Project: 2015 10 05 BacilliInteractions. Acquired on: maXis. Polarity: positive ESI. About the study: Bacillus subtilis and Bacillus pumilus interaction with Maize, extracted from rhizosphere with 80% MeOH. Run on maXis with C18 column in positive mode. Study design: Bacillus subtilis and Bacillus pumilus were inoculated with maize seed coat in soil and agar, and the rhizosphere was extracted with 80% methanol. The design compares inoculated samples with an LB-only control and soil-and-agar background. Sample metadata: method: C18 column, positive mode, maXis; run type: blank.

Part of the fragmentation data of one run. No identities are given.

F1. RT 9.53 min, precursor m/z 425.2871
m/z  norm. int.
83.0863  8
121.0349  11
123.1174  7
143.1153  7
159.0607  9
169.0161  10
192.9994  9
219.2204  8
247.2328  8
256.2417  8
343.2016  8
383.2134  8
423.3436  11
425.2850  100

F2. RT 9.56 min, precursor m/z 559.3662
m/z  norm. int.
80.9490  14
101.0697  100
101.0921  16
102.0777  13
104.0672  14
111.0795  14
168.1152  14
172.0998  18
222.9926  13
246.2272  13
247.2047  14
273.1405  13
355.0659  13
557.4427  27

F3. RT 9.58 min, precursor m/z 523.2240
m/z  norm. int.
172.0974  4
221.0670  3
250.2264  3
272.9401  3
279.2256  4
363.3178  3
395.3149  7
439.1233  4
440.1170  3
481.2847  6
482.2914  4
518.2077  3
521.3108  3
523.2236  100

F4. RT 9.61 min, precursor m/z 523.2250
m/z  norm. int.
138.0589  4
172.1017  7
222.9215  4
270.3149  4
291.0944  4
298.3521  5
357.1414  4
395.3107  5
437.1191  4
439.1222  3
481.2768  5
482.2906  4
521.3194  5
523.2236  100

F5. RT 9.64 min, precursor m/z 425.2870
m/z  norm. int.
109.0687  12
124.0877  11
138.0986  14
149.0464  15
160.0954  13
172.0970  23
185.0102  15
324.3236  12
333.0667  14
335.1604  26
342.2107  11
371.1778  11
423.3171  12
425.2859  100

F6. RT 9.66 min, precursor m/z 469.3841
m/z  norm. int.
111.1193  2
123.1217  2
156.0981  2
162.9938  2
165.1687  2
172.0962  4
254.1129  2
287.1759  2
369.0509  2
381.1918  3
466.5427  4
467.3715  2
467.5377  3
469.3853  100

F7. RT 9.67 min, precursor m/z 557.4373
m/z  norm. int.
121.0632  11
136.0292  13
177.1302  13
199.1460  11
219.1738  12
225.1441  9
239.1161  11
257.1015  9
351.2322  9
417.2406  10
554.8644  10
555.3615  12
555.4136  10
557.4339  100

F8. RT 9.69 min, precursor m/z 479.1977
m/z  norm. int.
95.0852  9
101.0709  7
105.0327  6
109.0790  7
109.0997  6
155.1058  6
172.0223  9
172.0966  10
189.0969  6
225.0397  9
242.9993  6
260.1100  6
281.2629  7
479.1996  100

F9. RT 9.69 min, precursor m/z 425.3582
m/z  norm. int.
95.0897  2
109.1101  3
121.1011  2
140.0069  2
159.0004  2
171.1369  2
172.0963  3
212.1165  2
288.2009  2
293.0783  2
314.1591  2
327.1711  2
423.2003  2
425.3593  100

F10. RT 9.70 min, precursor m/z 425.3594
m/z  norm. int.
95.0917  2
127.0709  2
131.0893  2
133.0474  2
141.0002  2
167.0238  3
180.1423  2
182.1600  2
187.0058  2
315.1198  2
342.9796  2
355.1925  3
423.3466  2
425.3597  100

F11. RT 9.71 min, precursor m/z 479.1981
m/z  norm. int.
87.0414  13
121.0107  10
155.0367  17
159.1183  10
173.0225  10
252.2313  10
254.1018  17
268.1165  12
347.1825  19
434.2148  12
477.2832  21
477.3143  10
477.3421  13
479.1969  100

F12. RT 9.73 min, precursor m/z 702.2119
m/z  norm. int.
223.0647  36
225.0442  30
266.9990  13
281.0522  17
285.0093  21
297.0805  15
299.0610  40
341.0179  18
355.0704  100
356.0711  25
357.0669  15
359.0294  38
371.0996  24
429.0885  21

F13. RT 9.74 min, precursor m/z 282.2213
m/z  norm. int.
100.0741  11
101.0575  23
134.0974  57
135.0996  17
172.8642  14
188.8759  14
190.8712  23
208.8848  33
210.1276  15
211.1387  17
211.8966  12
218.8701  11
231.9012  14
282.2206  100

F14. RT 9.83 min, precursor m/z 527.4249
m/z  norm. int.
99.0800  9
125.8613  8
131.0860  7
151.0398  8
175.0210  8
186.1109  8
227.2042  7
383.2518  9
524.6075  10
525.2995  10
525.3462  12
525.4109  14
525.5331  10
527.4275  100

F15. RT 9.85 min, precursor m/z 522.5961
m/z  norm. int.
97.1011  7
116.9683  7
183.1380  7
190.9006  9
208.9088  6
209.0956  7
234.9257  6
254.1198  6
306.9730  6
353.1836  6
385.1789  8
436.2222  6
439.1179  13
522.5956  100

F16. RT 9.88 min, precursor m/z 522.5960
m/z  norm. int.
116.0562  9
120.9386  9
172.0967  8
211.0667  9
222.8766  9
309.1226  8
313.2893  8
318.1644  9
357.1593  11
389.4145  8
397.0511  9
398.0898  8
439.1242  13
522.5956  100

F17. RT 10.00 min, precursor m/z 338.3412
m/z  norm. int.
87.0608  33
97.0031  30
98.0674  25
100.0760  25
111.1189  24
148.0858  25
149.1304  25
166.0900  24
173.0801  33
198.2240  27
255.2145  25
256.2669  40
336.2234  29
338.3379  100

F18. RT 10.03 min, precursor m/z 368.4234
m/z  norm. int.
85.1027  10
87.0432  10
107.0905  10
139.9010  11
149.1377  11
172.0989  22
179.9875  10
185.0328  10
253.1161  10
254.0984  18
284.2935  14
324.3241  23
366.3668  11
368.4229  100

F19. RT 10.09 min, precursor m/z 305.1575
m/z  norm. int.
80.0498  23
91.0586  9
124.9686  11
143.0891  10
148.0738  9
171.0185  9
183.1194  11
188.9195  9
192.1000  10
202.9009  10
229.1415  9
275.0265  11
303.1443  24
305.1570  100

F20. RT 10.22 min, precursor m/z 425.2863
m/z  norm. int.
135.0847  7
166.9184  7
172.0988  15
190.1126  7
212.1223  7
248.1681  8
249.0866  8
255.1111  8
308.8359  7
309.1784  9
365.2412  11
366.2426  9
423.3228  8
425.2871  100

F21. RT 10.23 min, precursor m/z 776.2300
m/z  norm. int.
149.0423  33
223.0636  28
266.9938  24
285.0074  21
299.0623  41
300.0630  30
341.0188  23
355.0697  76
356.0747  45
359.0258  100
371.0957  42
372.1025  25
429.0883  24
445.1201  24

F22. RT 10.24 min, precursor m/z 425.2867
m/z  norm. int.
115.9598  6
128.9582  9
172.0967  15
202.9234  7
222.1945  8
238.0903  6
293.1566  6
333.0701  8
355.1956  8
366.2513  11
387.1790  6
422.3059  7
423.3203  9
425.2856  100

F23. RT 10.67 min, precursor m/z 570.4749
m/z  norm. int.
123.0921  5
124.0876  100
125.0873  10
126.0666  14
172.9991  5
179.1777  5
206.1479  6
239.1561  6
249.2437  5
254.1042  5
310.1793  7
337.1940  7
360.2092  4
567.3257  6

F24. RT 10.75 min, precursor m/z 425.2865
m/z  norm. int.
87.0488  10
109.0291  9
116.9833  10
172.0990  14
184.0944  9
202.1142  11
212.1281  10
228.9397  9
256.1205  9
315.1925  10
337.1646  11
343.2373  12
366.8161  14
425.2859  100

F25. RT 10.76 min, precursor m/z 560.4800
m/z  norm. int.
96.0479  12
101.0642  13
109.0769  8
114.0909  100
115.0934  12
116.1076  11
133.0910  11
141.9260  9
191.0788  9
236.2012  10
363.1583  8
409.9987  8
423.2154  8
558.4321  13

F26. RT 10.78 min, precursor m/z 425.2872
m/z  norm. int.
109.0998  7
123.0843  8
145.0028  7
158.0967  9
182.9149  10
194.0724  7
247.1358  7
255.1035  8
287.1726  9
335.1563  7
369.1237  7
371.2812  7
423.2622  9
425.2868  100

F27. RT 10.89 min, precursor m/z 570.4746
m/z  norm. int.
108.0722  6
114.0920  6
123.0600  6
123.0918  16
124.0875  100
125.0891  7
126.0706  7
155.0690  5
172.0902  5
174.1385  5
179.1777  6
263.0492  6
349.1488  5
567.4674  14

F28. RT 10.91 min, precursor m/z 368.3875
m/z  norm. int.
88.0758  15
102.0910  9
156.9788  11
158.0842  12
172.1763  9
181.0294  11
185.1102  11
197.0585  8
208.9952  10
284.2867  8
325.3291  8
338.2061  10
341.3983  10
368.3877  100

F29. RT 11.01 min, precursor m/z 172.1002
m/z  norm. int.
87.0457  100
88.0479  18
89.0498  9
96.0842  6
111.0997  8
112.0776  26
115.0894  7
117.0558  9
118.0603  6
120.0932  7
133.0766  6
148.9810  8
159.1127  6
172.1041  19

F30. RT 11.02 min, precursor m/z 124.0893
m/z  norm. int.
80.9374  6
81.9404  8
83.0621  5
85.0414  6
94.0700  9
96.0803  6
106.0682  10
107.0609  17
107.0816  6
109.0762  7
122.0973  6
124.0894  100

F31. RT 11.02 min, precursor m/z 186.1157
m/z  norm. int.
98.9617  27
99.9692  9
100.9561  22
101.0608  27
103.9644  11
116.9735  100
117.9801  18
118.9688  58
120.9455  8
124.0883  9
126.9698  47
127.9732  20
128.9654  43
148.0858  8
